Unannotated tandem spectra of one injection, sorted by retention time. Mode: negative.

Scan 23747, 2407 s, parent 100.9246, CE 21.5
83.929 : 0.024; 100.925 : 1.000

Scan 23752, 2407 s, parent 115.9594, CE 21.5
99.924 : 1.000

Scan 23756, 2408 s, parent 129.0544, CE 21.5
70.983 : 1.000; 84.984 : 0.707; 85.028 : 0.637; 99.925 : 0.570; 129.055 : 0.248

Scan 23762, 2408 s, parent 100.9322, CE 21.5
83.929 : 0.008; 100.932 : 1.000

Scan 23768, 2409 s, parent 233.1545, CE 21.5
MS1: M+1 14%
97.064 : 0.012; 99.936 : 0.011; 159.065 : 0.012; 188.941 : 0.038; 189.941 : 0.013; 233.154 : 1.000

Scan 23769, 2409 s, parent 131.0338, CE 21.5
59.012 : 0.052; 85.064 : 0.082; 87.044 : 0.263; 99.925 : 0.365; 113.925 : 1.000; 127.987 : 0.042
131.034 : 0.158

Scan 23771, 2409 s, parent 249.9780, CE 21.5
71.172 : 0.348; 71.178 : 1.000; 71.182 : 0.711; 71.824 : 0.285; 103.919 : 0.529; 136.620 : 0.264
198.258 : 0.294; 204.980 : 0.468

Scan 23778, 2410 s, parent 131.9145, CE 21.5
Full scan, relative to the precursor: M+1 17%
99.924 : 0.079; 100.932 : 0.060; 115.919 : 1.000

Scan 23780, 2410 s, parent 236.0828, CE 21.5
50.917 : 0.108; 81.910 : 0.111; 91.930 : 0.327; 103.919 : 0.405; 110.029 : 0.110; 123.945 : 0.111
145.929 : 0.171; 174.008 : 0.284; 176.025 : 0.668; 178.040 : 1.000; 190.927 : 0.130; 236.083 : 0.225

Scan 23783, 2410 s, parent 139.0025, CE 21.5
71.175 : 0.475; 71.180 : 0.812; 71.183 : 0.438; 111.007 : 0.826; 122.489 : 0.227; 139.003 : 1.000

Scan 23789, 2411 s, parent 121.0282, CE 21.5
70.004 : 0.247; 70.008 : 0.083; 121.028 : 1.000

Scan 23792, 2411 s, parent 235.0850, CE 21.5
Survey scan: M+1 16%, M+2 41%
90.932 : 0.418; 103.919 : 0.422; 145.016 : 1.000; 178.041 : 0.330; 199.850 : 0.407

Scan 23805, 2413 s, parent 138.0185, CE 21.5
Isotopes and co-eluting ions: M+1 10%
71.071 : 0.311; 94.028 : 0.051; 108.021 : 0.070; 111.007 : 0.070; 138.018 : 1.000

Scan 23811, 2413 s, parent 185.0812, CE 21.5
56.055 : 0.080; 72.107 : 0.071; 123.081 : 0.119; 125.096 : 0.241; 139.889 : 0.082; 140.899 : 0.578
141.091 : 0.790; 156.894 : 1.000; 185.081 : 0.501

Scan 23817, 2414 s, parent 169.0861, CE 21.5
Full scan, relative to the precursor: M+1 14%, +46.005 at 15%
125.059 : 0.053; 125.096 : 1.000; 169.086 : 0.319

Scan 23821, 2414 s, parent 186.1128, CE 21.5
64.931 : 0.034; 125.096 : 0.657; 142.897 : 0.164; 158.892 : 0.253; 186.113 : 1.000

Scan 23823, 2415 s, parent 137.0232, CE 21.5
70.912 : 1.000; 93.033 : 0.855; 109.028 : 0.167; 137.023 : 0.910

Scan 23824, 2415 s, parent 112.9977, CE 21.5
68.994 : 1.000; 70.418 : 0.013

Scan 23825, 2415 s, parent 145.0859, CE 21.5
60.957 : 0.010; 71.034 : 0.016; 71.038 : 0.032; 83.049 : 0.033; 99.924 : 0.077; 100.932 : 0.712
101.060 : 0.025; 101.932 : 0.072; 115.919 : 1.000; 116.919 : 0.097; 116.927 : 0.049; 117.153 : 0.011
140.905 : 0.012

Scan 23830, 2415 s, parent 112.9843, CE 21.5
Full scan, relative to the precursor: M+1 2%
68.994 : 1.000; 70.894 : 0.015; 112.984 : 0.095

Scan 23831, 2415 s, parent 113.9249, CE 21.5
68.994 : 0.107; 69.998 : 0.078; 70.028 : 0.008; 76.974 : 0.007; 82.949 : 0.008; 97.930 : 0.118
113.925 : 1.000

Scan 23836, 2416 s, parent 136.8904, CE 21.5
66.937 : 0.025; 79.890 : 0.029; 93.033 : 0.149; 114.011 : 0.025; 136.890 : 1.000

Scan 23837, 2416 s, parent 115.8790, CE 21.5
70.316 : 0.160; 99.924 : 1.000

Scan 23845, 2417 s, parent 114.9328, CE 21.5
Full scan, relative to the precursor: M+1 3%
68.994 : 0.056; 71.049 : 0.011; 71.068 : 0.066; 97.930 : 0.094; 99.924 : 0.783; 114.933 : 1.000

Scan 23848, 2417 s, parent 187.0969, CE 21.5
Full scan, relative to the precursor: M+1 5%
70.909 : 0.029; 70.913 : 0.084; 77.053 : 0.019; 79.955 : 0.019; 105.074 : 0.020; 113.925 : 0.028
115.919 : 0.018; 116.928 : 0.025; 125.096 : 0.393; 126.099 : 0.028; 142.897 : 0.070; 143.898 : 0.100
158.893 : 0.126; 159.893 : 0.175; 169.085 : 0.024; 187.097 : 1.000

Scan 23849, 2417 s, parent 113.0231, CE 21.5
68.994 : 1.000; 70.893 : 0.011

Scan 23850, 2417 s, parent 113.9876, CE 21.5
68.994 : 0.835; 69.998 : 0.561; 97.930 : 1.000; 113.988 : 0.116

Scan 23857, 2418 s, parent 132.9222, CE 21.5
100.932 : 0.088; 115.919 : 1.000; 116.920 : 0.039; 132.922 : 0.175

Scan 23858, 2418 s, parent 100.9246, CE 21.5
99.924 : 0.350; 100.898 : 0.007; 100.925 : 0.333; 100.932 : 1.000; 100.963 : 0.006

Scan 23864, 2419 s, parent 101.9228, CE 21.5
99.924 : 1.000; 101.923 : 0.471

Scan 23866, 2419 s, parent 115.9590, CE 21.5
99.924 : 1.000

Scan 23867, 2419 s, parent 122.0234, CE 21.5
79.024 : 0.110; 90.068 : 0.109; 94.028 : 0.366; 122.023 : 1.000

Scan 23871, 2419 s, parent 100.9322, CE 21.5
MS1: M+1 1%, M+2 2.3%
83.930 : 0.005; 100.932 : 1.000

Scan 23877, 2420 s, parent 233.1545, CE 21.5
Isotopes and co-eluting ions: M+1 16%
83.049 : 0.022; 116.920 : 0.011; 188.942 : 0.022; 209.087 : 0.010; 233.154 : 1.000

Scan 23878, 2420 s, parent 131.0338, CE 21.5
85.064 : 0.053; 87.044 : 0.228; 98.938 : 0.120; 99.924 : 0.286; 113.023 : 0.054; 113.925 : 1.000
131.034 : 0.094

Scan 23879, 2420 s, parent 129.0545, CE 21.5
84.937 : 0.484; 84.984 : 0.821; 85.028 : 0.572; 99.924 : 1.000; 101.023 : 0.382; 129.054 : 0.447

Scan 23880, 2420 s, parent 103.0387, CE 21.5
57.033 : 0.812; 65.948 : 0.158; 99.925 : 0.250; 100.924 : 1.000; 103.039 : 0.826

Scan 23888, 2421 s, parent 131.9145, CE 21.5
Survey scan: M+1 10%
99.924 : 0.099; 100.926 : 0.012; 100.932 : 0.054; 115.919 : 1.000

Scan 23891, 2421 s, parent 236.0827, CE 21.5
91.930 : 0.332; 103.919 : 0.545; 136.901 : 0.141; 145.930 : 0.129; 174.008 : 0.360; 176.025 : 0.936
178.040 : 1.000; 190.928 : 0.203; 236.083 : 0.242

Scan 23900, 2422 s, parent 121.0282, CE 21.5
53.009 : 0.030; 65.987 : 0.035; 68.040 : 0.029; 70.968 : 0.177; 94.029 : 0.043; 121.028 : 1.000

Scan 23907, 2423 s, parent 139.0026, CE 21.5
82.866 : 0.227; 111.007 : 0.812; 139.002 : 1.000

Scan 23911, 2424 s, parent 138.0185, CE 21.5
53.023 : 0.063; 65.009 : 0.059; 88.866 : 0.058; 89.915 : 0.054; 108.020 : 0.101; 111.008 : 0.091
136.112 : 0.060; 138.018 : 1.000

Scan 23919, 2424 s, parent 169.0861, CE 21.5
69.984 : 0.036; 71.049 : 0.070; 115.960 : 0.051; 125.096 : 1.000; 146.102 : 0.051; 169.086 : 0.380

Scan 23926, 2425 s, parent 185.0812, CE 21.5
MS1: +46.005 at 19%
71.070 : 0.491; 97.065 : 0.127; 99.925 : 0.110; 125.095 : 0.228; 140.898 : 0.586; 141.091 : 0.917
156.894 : 1.000; 185.082 : 0.502

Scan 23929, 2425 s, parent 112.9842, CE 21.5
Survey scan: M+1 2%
68.994 : 1.000; 70.640 : 0.011; 112.984 : 0.103

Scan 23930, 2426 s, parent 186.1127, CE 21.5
118.950 : 0.046; 125.059 : 0.043; 125.096 : 0.705; 141.904 : 0.038; 142.897 : 0.127; 158.892 : 0.283
186.113 : 1.000

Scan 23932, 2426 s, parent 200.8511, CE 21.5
71.036 : 0.196; 99.924 : 1.000; 112.939 : 0.109; 156.894 : 0.407; 158.893 : 0.110

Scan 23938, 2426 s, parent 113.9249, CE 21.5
65.078 : 0.010; 68.994 : 0.090; 69.998 : 0.091; 97.930 : 0.128; 113.925 : 1.000

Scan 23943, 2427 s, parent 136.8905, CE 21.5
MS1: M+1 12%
93.033 : 0.201; 136.891 : 1.000

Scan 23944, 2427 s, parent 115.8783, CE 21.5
71.015 : 0.078; 99.924 : 1.000; 115.878 : 0.054

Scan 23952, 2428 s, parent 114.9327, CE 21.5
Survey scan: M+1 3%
61.973 : 0.011; 68.994 : 0.037; 71.069 : 0.055; 97.930 : 0.115; 99.924 : 0.816; 114.933 : 1.000

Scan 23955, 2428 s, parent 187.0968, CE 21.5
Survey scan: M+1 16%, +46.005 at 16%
70.891 : 0.053; 70.895 : 0.036; 99.924 : 0.029; 113.925 : 0.046; 115.920 : 0.036; 116.928 : 0.023
125.096 : 0.439; 126.099 : 0.039; 142.897 : 0.061; 142.927 : 0.019; 143.898 : 0.086; 158.892 : 0.150
159.893 : 0.154; 169.085 : 0.042; 187.097 : 1.000

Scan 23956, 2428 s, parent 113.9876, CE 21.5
68.994 : 0.692; 69.998 : 0.684; 97.930 : 1.000; 113.988 : 0.130

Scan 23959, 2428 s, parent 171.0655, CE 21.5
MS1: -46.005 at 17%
84.030 : 0.156; 88.017 : 0.156; 109.065 : 0.150; 127.075 : 1.000; 127.112 : 0.255; 144.825 : 0.137
171.065 : 0.488

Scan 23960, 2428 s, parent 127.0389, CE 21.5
53.735 : 0.225; 71.170 : 0.275; 71.176 : 1.000; 71.180 : 0.582; 71.183 : 0.488; 83.049 : 0.630
85.736 : 0.249; 93.074 : 0.247

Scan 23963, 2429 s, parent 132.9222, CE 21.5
100.932 : 0.103; 115.919 : 1.000; 116.920 : 0.041; 132.922 : 0.203

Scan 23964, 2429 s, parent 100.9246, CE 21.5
83.929 : 0.016; 100.925 : 1.000

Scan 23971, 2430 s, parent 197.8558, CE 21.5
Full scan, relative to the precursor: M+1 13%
85.922 : 0.039; 94.087 : 0.038; 99.925 : 0.040; 197.856 : 1.000

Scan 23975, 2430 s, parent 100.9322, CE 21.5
83.929 : 0.005; 100.932 : 1.000

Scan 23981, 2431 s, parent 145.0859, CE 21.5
71.065 : 0.035; 71.069 : 0.021; 83.049 : 0.021; 93.952 : 0.011; 99.925 : 0.073; 100.932 : 0.775
101.059 : 0.021; 101.932 : 0.086; 115.919 : 1.000; 116.919 : 0.099; 116.927 : 0.048; 136.098 : 0.015

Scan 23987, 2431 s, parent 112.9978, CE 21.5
68.994 : 1.000

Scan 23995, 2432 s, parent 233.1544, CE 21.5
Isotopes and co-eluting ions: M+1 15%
188.941 : 0.028; 207.228 : 0.011; 233.154 : 1.000

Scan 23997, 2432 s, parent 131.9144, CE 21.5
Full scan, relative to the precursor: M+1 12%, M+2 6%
99.924 : 0.090; 100.932 : 0.058; 115.919 : 1.000; 116.927 : 0.011

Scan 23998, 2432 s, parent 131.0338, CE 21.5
85.064 : 0.121; 87.044 : 0.469; 98.938 : 0.083; 99.924 : 0.364; 113.925 : 1.000; 131.034 : 0.236

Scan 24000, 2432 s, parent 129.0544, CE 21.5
50.978 : 0.288; 79.965 : 0.260; 84.984 : 0.735; 85.028 : 0.541; 99.924 : 1.000; 101.023 : 0.539
129.054 : 0.535

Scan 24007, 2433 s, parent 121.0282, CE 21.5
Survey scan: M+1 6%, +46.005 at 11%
64.835 : 0.037; 67.288 : 0.040; 67.322 : 0.042; 68.671 : 0.037; 70.277 : 0.100; 70.281 : 0.207
90.619 : 0.036; 90.749 : 0.035; 94.028 : 0.066; 118.831 : 0.037; 121.028 : 1.000

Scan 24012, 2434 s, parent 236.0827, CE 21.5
54.903 : 0.118; 87.924 : 0.188; 91.930 : 0.268; 95.089 : 0.121; 103.919 : 0.471; 135.994 : 0.169
174.010 : 0.130; 176.025 : 0.903; 178.040 : 1.000; 190.927 : 0.228; 211.114 : 0.141; 236.082 : 0.314

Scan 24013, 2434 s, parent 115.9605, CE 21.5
99.924 : 1.000

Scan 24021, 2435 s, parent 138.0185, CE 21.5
108.021 : 0.057; 111.008 : 0.064; 138.019 : 1.000

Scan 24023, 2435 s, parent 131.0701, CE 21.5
59.012 : 0.041; 85.064 : 0.090; 87.044 : 0.309; 94.971 : 0.051; 98.937 : 0.044; 99.924 : 0.370
113.925 : 1.000; 131.070 : 0.220

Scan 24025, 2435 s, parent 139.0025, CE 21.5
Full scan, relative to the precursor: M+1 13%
68.012 : 0.271; 111.007 : 1.000; 139.003 : 0.871

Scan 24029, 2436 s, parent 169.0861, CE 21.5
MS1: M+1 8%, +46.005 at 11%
69.996 : 0.170; 70.000 : 0.257; 71.049 : 0.090; 97.064 : 0.047; 125.060 : 0.056; 125.096 : 1.000
169.086 : 0.361

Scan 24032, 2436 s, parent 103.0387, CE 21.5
57.033 : 0.878; 59.012 : 0.127; 82.887 : 0.126; 99.924 : 0.222; 100.925 : 1.000; 100.930 : 0.162
103.039 : 0.403

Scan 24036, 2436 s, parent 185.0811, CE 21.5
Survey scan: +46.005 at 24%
86.972 : 0.080; 99.925 : 0.086; 125.096 : 0.188; 138.890 : 0.092; 140.899 : 0.446; 141.091 : 0.829
156.894 : 1.000; 185.081 : 0.733

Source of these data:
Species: Solanum lycopersicum
Instrument: Thermo Q Exactive Plus Orbitrap
Study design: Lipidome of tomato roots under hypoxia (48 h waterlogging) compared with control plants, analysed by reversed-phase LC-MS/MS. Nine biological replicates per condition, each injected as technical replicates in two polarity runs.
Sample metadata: extract: isopropanol/chloroform/methanol lipid extraction; strain: Moneymaker; method: C30 reversed phase, negative mode; treatment: hypoxia (48 h waterlogging); material: roots
Project: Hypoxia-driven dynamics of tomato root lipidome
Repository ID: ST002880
